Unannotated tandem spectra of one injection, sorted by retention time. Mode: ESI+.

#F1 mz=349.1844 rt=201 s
tall (>25%): 349.184
medium (5-25%): 199.133
short (<5%): 200.139

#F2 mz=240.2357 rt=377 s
tall (>25%): 240.232
medium (5-25%): 109.101	183.173
short (<5%): 95.086	112.078	126.978	130.998	142.982	159.113	165.164	172.028	173.989	184.175	201.056

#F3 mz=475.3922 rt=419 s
tall (>25%): 240.232
medium (5-25%): 236.168	241.236	475.394
short (<5%): 183.178	421.149

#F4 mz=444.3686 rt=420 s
tall (>25%): 307.263	444.369
medium (5-25%): 95.084	99.045	109.101	133.102	147.115	245.228	246.228	263.238	264.241	308.264	309.272	325.275	326.273
short (<5%): 119.087	161.133	211.167

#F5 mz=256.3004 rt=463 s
tall (>25%): 256.300
medium (5-25%): 240.267

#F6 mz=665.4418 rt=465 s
tall (>25%): 665.443
medium (5-25%): 393.163

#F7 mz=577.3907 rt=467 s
tall (>25%): 577.392
medium (5-25%): 124.999

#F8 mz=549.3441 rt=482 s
tall (>25%): 473.346
medium (5-25%): 133.087	177.111	283.175	451.360	452.365	549.343
short (<5%): 169.196	221.135	239.151	257.248	258.249	547.378

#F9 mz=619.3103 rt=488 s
tall (>25%): 619.310
medium (5-25%): 499.357
short (<5%): 617.428

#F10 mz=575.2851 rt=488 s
tall (>25%): 575.286
medium (5-25%): 133.086	327.203	455.338
short (<5%): 177.113

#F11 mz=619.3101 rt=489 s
tall (>25%): 619.310
medium (5-25%): 499.360
short (<5%): 500.362	539.353

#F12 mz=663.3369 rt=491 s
tall (>25%): 663.338
short (<5%): 177.108	543.387	544.384	561.398	562.395	563.405	583.369	661.400

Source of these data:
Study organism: Homo sapiens
Instrument: maXis
Health: asthma
Material: child mattress dust
Study: Mattress Dust
